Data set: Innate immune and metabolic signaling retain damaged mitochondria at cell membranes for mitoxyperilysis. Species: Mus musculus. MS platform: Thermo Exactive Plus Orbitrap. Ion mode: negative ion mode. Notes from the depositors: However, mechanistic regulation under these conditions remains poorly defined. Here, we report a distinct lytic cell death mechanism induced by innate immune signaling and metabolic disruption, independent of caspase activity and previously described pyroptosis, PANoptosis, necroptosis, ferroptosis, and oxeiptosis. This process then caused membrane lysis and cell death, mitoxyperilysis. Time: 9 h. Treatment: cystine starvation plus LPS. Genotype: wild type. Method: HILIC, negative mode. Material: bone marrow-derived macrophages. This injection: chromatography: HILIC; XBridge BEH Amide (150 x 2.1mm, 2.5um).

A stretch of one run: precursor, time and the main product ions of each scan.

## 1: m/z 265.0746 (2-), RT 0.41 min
# 质荷比	相对强度 (%)
59.0133	100
61.8293	6
72.6543	6
79.8519	7
94.9793	8
96.9600	60
100.6180	7
100.7369	7
112.8047	6
115.6404	7
116.0562	7
118.7439	8
148.3249	8
163.2386	7
165.8256	7
171.3874	7
194.7620	8
268.5464	8

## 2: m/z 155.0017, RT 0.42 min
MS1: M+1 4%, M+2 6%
# 质荷比	相对强度 (%)
73.8915	100
77.0209	96
78.9196	94
93.0736	93
110.1339	99

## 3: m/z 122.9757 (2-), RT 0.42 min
# 质荷比	相对强度 (%)
58.0458	8
58.8377	6
59.4274	6
62.8889	7
64.0063	8
68.6874	7
71.1489	6
72.7515	6
79.6772	7
79.9571	67
81.6348	7
92.5951	7
94.9808	47
95.0138	8
102.8631	6
104.9727	8
112.9296	8
122.9758	100
131.3990	7
133.9281	8

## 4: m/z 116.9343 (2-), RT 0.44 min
# 质荷比	相对强度 (%)
73.0291	9
99.9258	100

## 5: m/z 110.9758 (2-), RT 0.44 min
# 质荷比	相对强度 (%)
59.2951	1
59.7513	1
59.8492	1
68.5885	1
70.2745	1
71.2774	1
76.1581	1
79.9571	12
80.9650	1
95.9349	1
95.9523	2
110.9758	100
115.2749	1
118.3533	1
118.6997	1

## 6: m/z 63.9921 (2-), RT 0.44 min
# 质荷比	相对强度 (%)
63.9619	4
63.9921	100

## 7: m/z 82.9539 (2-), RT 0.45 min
# 质荷比	相对强度 (%)
52.7075	1
54.0603	1
54.3279	1
56.6084	1
56.8922	1
62.4622	1
64.0278	1
66.9588	5
70.6477	1
71.4058	1
81.3271	1
82.9539	100
85.4457	1
85.6295	1
89.8262	1
94.6623	1
96.7354	1
96.9146	1

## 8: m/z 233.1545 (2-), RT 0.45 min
# 质荷比	相对强度 (%)
57.0873	2
62.1578	2
73.1172	2
77.4296	2
85.5813	2
86.4605	2
87.1224	2
88.2374	2
91.6329	9
99.2390	2
108.0217	3
109.2217	2
113.1350	3
127.6540	2
127.8999	2
129.0632	2
133.3270	2
141.0016	5
155.9888	3
166.2780	2
185.7876	2
233.1548	100

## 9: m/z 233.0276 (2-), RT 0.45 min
# 质荷比	相对强度 (%)
50.7731	2
54.3726	2
73.9554	2
78.2983	2
78.4181	2
80.4670	2
87.4857	3
94.9106	3
97.3715	3
103.2313	2
108.0214	4
118.6702	3
121.7685	3
141.0017	3
167.6398	3
177.8306	3
205.3150	3
219.9295	3
233.0279	100

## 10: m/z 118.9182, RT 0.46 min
# 质荷比	相对强度 (%)
53.0317	3
54.9109	3
74.1062	3
101.9243	4
117.0012	4
118.9183	100

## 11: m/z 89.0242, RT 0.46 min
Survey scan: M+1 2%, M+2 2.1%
# 质荷比	相对强度 (%)
50.8077	10
78.2693	13
82.0866	12
89.0244	100

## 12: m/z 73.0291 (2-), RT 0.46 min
# 质荷比	相对强度 (%)
50.4805	11
50.9138	10
62.8084	10
73.0291	100
80.9803	11

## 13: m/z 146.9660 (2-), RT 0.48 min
# 质荷比	相对强度 (%)
61.9878	100
82.8940	2
120.3457	2
129.9866	2
151.9433	2
164.8517	2

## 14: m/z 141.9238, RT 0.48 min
# 质荷比	相对强度 (%)
53.9475	5
91.8662	6
99.9258	100
109.9340	93
133.1098	6
138.0150	6
141.9237	49

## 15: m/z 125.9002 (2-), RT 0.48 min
# 质荷比	相对强度 (%)
56.7928	1
64.2657	1
77.8777	1
84.3818	1
94.2108	1
95.6380	1
100.6290	1
104.0734	1
111.8467	1
113.7897	1
120.3426	1
125.8999	100
139.1024	1

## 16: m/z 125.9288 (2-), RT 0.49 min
# 质荷比	相对强度 (%)
51.0930	2
69.3065	3
74.3542	3
80.6615	3
91.6325	6
98.4889	3
123.8614	3
125.9289	100

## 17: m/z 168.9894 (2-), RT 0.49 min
# 质荷比	相对强度 (%)
51.4009	7
60.2092	8
65.1285	7
66.6708	8
90.1264	8
90.6349	8
91.1367	9
105.0961	10
135.5288	10
153.7307	9
168.9895	100
173.6707	10
185.5991	9
188.5669	10

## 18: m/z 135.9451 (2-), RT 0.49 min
# 质荷比	相对强度 (%)
50.1968	10
51.5089	7
52.2640	8
79.9569	9
80.1594	8
80.9649	89
90.7997	8
105.9605	13
109.9420	99
128.4449	9
135.9452	100
140.4360	8
147.2318	9

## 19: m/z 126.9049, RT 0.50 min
# 质荷比	相对强度 (%)
52.0055	3
60.9315	3
69.0897	2
72.0486	3
126.9051	100

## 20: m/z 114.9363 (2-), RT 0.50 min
# 质荷比	相对强度 (%)
50.0999	1
57.4683	1
69.6542	1
71.0497	1
72.8244	1
74.1414	1
79.3199	1
80.0538	1
91.6313	1
91.6337	2
97.9313	1
105.0801	1
114.9366	100

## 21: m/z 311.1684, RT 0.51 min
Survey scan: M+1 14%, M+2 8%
# 质荷比	相对强度 (%)
60.0732	4
124.0184	4
165.1230	4
311.1691	100

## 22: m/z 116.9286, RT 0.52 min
# 质荷比	相对强度 (%)
73.0291	1
99.9258	9
116.9286	100

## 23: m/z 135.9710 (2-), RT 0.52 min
# 质荷比	相对强度 (%)
53.2092	1
57.4009	1
60.4787	1
63.2247	1
63.8470	1
74.9839	1
79.9570	1
80.9650	8
89.2627	1
91.6338	1
91.8188	1
99.7133	1
105.9604	2
109.9421	7
117.0524	1
127.3944	1
131.0881	1
135.9710	100
148.2136	1

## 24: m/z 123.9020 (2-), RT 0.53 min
# 质荷比	相对强度 (%)
50.9851	1
55.5307	1
55.7892	1
66.5924	1
73.4843	1
83.6901	1
93.3219	1
119.4168	1
123.9021	100
130.4250	1
135.8295	1

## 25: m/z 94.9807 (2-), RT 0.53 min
# 质荷比	相对强度 (%)
58.1620	1
59.4319	1
68.2135	1
69.7792	1
76.9697	10
79.9571	25
94.9808	100
101.4121	1

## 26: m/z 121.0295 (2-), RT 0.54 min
# 质荷比	相对强度 (%)
54.3587	2
56.4723	2
63.7814	2
73.8641	2
74.8075	2
85.2102	2
86.1678	2
88.5725	2
91.7081	2
105.0575	2
121.0296	100
130.8358	2

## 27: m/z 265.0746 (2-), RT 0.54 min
# 质荷比	相对强度 (%)
59.0132	100
63.3303	12
71.0239	11
96.9601	69
97.2281	10
105.9782	10
126.6037	10
128.8434	10
136.5038	13
188.6958	11
198.6962	10
211.6572	12
250.8367	12
259.4395	15

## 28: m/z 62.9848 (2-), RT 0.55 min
# 质荷比	相对强度 (%)
51.0208	1
59.5282	1
62.9849	100
75.8915	1

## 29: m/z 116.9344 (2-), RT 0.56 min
# 质荷比	相对强度 (%)
73.0291	4
99.9258	74
116.9344	100

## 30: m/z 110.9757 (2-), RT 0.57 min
# 质荷比	相对强度 (%)
59.1178	1
75.5562	1
75.5624	1
79.9570	8
95.9522	2
110.9758	100

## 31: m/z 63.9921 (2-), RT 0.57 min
# 质荷比	相对强度 (%)
63.9619	3
63.9921	100

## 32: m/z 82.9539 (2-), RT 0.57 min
# 质荷比	相对强度 (%)
56.7070	1
60.3972	1
66.9587	5
79.3147	1
81.1233	1
82.9539	100
95.6899	1
103.9607	1

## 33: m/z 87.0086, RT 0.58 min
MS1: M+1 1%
# 质荷比	相对强度 (%)
50.4701	34
52.3115	48
54.3580	45
55.8059	34
73.6797	38
87.0086	100

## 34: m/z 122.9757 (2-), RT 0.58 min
# 质荷比	相对强度 (%)
54.1303	5
57.5012	4
59.5311	5
61.9327	5
62.7926	5
67.7221	5
70.4699	5
73.7288	4
79.9571	44
83.7372	5
87.3329	6
94.9809	39
96.7697	5
103.9053	5
107.7799	6
120.7683	5
122.9758	100
131.0475	5
137.9353	7
141.9368	6
143.6240	6

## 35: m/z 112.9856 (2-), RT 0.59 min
# 质荷比	相对强度 (%)
54.0341	14
62.3981	16
68.9953	100
69.5831	20
81.4052	16
81.9526	15
82.6687	15
88.4131	16
89.3172	15
91.6318	23
91.6343	19
95.9522	25
99.9933	16
115.1351	23
116.4905	16
120.1752	18
130.5188	18

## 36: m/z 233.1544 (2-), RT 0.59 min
# 质荷比	相对强度 (%)
52.1680	3
54.3444	3
62.4458	3
72.6062	3
90.8287	3
108.0214	4
112.8966	3
114.0361	3
115.3295	3
118.5854	3
119.3436	3
131.0342	3
161.8482	3
217.3620	3
221.1581	4
224.1703	4
233.1547	100

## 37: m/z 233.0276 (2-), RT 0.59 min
# 质荷比	相对强度 (%)
52.9285	3
55.6365	3
79.2501	4
85.2751	3
90.9553	3
95.4780	4
102.6625	4
119.0036	4
128.4160	4
141.0016	8
145.7015	4
167.7355	4
215.6391	4
233.0278	100
248.5644	4

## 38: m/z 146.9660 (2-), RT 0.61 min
# 质荷比	相对强度 (%)
61.9878	100

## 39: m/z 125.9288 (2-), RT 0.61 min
# 质荷比	相对强度 (%)
52.2948	2
64.1470	2
72.5238	2
75.3733	3
75.7647	2
83.8242	3
89.1103	2
98.1830	2
102.4036	2
109.7563	3
125.9289	100
138.4165	3
141.3279	3

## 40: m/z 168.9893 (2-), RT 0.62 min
# 质荷比	相对强度 (%)
50.4355	9
51.0833	7
51.9243	7
52.1325	8
53.0955	8
58.4943	9
60.0828	8
62.6451	9
63.9082	9
79.9799	9
80.5854	10
113.5474	8
115.5154	9
147.3042	9
152.4604	9
168.9894	100
181.1413	9
181.7744	11

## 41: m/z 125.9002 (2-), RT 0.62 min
# 质荷比	相对强度 (%)
51.2144	1
53.4794	1
65.8983	1
66.8944	1
74.0668	1
79.5882	1
79.6376	1
99.0144	1
106.0023	1
112.9867	1
125.8999	100
128.2270	1
136.0801	1

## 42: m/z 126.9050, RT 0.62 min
# 质荷比	相对强度 (%)
71.9846	2
73.0792	3
91.0801	3
126.9051	100

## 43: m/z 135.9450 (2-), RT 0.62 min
# 质荷比	相对强度 (%)
74.5306	7
80.9649	100
93.9356	7
105.9605	47
107.8808	8
109.9420	68
133.0533	8
135.9451	88
145.3831	8

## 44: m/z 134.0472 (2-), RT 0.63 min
# 质荷比	相对强度 (%)
50.0722	4
55.3583	4
62.4374	5
64.2245	5
92.3484	6
126.2025	7
130.3546	5
134.0473	100

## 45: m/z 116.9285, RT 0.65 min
# 质荷比	相对强度 (%)
73.0291	1
99.9258	11
116.9286	100

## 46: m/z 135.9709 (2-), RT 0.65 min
# 质荷比	相对强度 (%)
56.8147	1
65.2210	1
68.8729	1
69.4101	1
72.4935	1
80.9649	7
81.5185	1
87.9375	1
98.7659	1
105.9605	2
109.3082	1
109.9422	7
117.3834	1
125.1635	1
135.9711	100

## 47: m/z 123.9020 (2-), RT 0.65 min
# 质荷比	相对强度 (%)
50.5453	1
52.6251	1
54.8912	1
57.1647	1
60.6416	1
60.9481	1
62.6074	1
101.4742	1
117.0085	1
123.9021	100
130.2324	1
134.2817	1
137.5043	1
138.5196	1

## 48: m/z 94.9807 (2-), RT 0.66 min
# 质荷比	相对强度 (%)
50.7554	1
55.7543	1
57.6404	1
64.0811	1
64.5789	1
75.4380	1
76.9697	3
79.9570	23
89.8543	1
91.6318	2
91.6344	1
91.9862	1
94.9808	100
106.4722	2
110.9411	1

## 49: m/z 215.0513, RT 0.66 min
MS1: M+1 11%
# 质荷比	相对强度 (%)
54.9127	1
56.9591	1
96.9231	2
131.0261	2
148.9497	2
152.9887	2
178.1511	2
183.1631	2
204.9859	2
215.0515	100

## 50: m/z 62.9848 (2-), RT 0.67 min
# 质荷比	相对强度 (%)
62.9849	100
62.9921	35

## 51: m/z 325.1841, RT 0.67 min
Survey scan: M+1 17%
# 质荷比	相对强度 (%)
116.1019	4
128.1561	3
137.0665	3
183.0125	3
318.3950	4
325.1845	100

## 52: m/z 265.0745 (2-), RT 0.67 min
# 质荷比	相对强度 (%)
55.8288	13
56.2706	13
59.0132	84
60.0631	13
61.6993	14
70.7448	16
78.9766	15
80.1073	15
90.5020	16
96.9601	100
99.7068	18
104.2059	15
118.0565	14
120.3303	16
198.5552	21
209.1038	19
223.7937	17
247.4658	19

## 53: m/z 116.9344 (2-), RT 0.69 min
# 质荷比	相对强度 (%)
73.0291	5
85.3800	5
99.9258	67
116.9344	100

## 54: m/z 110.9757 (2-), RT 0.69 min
# 质荷比	相对强度 (%)
53.4066	1
56.6531	1
60.1527	1
60.2466	1
62.2452	1
70.2806	1
74.5503	1
76.7843	1
79.9570	9
87.3507	1
93.2061	1
95.9523	2
103.2647	1
110.9757	100

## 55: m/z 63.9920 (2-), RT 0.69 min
# 质荷比	相对强度 (%)
63.9619	2
63.9921	100

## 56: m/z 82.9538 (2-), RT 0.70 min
# 质荷比	相对强度 (%)
51.3662	1
52.3080	1
54.4991	1
66.0075	1
66.9587	4
73.0760	1
82.9539	100
99.6271	1

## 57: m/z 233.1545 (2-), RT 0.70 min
# 质荷比	相对强度 (%)
50.1253	4
52.4873	4
53.6142	5
56.5011	4
59.9846	3
61.5049	5
63.1876	4
64.5249	4
64.5614	4
70.1628	5
82.6252	4
85.1153	4
85.7231	5
88.6809	4
91.6320	4
94.2464	4
104.7326	4
138.3634	5
141.0017	6
143.4151	5
163.0311	5
233.1547	100

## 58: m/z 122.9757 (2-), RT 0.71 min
# 质荷比	相对强度 (%)
50.9101	7
54.1292	5
58.2188	6
61.7945	6
64.0062	8
65.3520	6
71.5120	6
73.7093	7
74.2995	6
79.7831	6
79.9570	63
89.0090	6
94.9808	66
96.6392	6
101.6664	7
107.9165	6
112.8722	6
119.5032	7
122.9758	100
125.0934	7

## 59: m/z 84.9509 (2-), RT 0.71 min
# 质荷比	相对强度 (%)
58.6170	3
61.1021	3
67.5764	2
72.2262	3
75.5978	3
84.9510	100
91.6332	4
100.7228	3
103.2207	3

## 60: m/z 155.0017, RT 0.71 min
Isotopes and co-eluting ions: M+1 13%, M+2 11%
# 质荷比	相对强度 (%)
54.9177	78
88.9461	88
147.8143	100

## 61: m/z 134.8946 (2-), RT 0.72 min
# 质荷比	相对强度 (%)
51.8347	5
52.0130	5
52.6996	5
53.5115	5
58.6624	5
71.1278	7
73.6753	6
77.7804	5
81.9695	6
85.2289	5
91.5673	7
106.0581	7
106.9268	7
108.1171	6
134.8947	100
144.8168	7
147.6722	7

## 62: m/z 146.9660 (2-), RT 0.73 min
# 质荷比	相对强度 (%)
61.9878	100
132.4026	2
139.6148	2

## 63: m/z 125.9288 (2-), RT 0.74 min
# 质荷比	相对强度 (%)
50.7796	2
55.4676	2
56.1110	2
56.8635	2
57.1889	2
58.5253	2
72.1378	2
74.6518	2
87.6546	2
109.0551	2
116.1332	2
119.1856	2
125.9289	100
134.1848	2
137.0582	2
142.4071	3
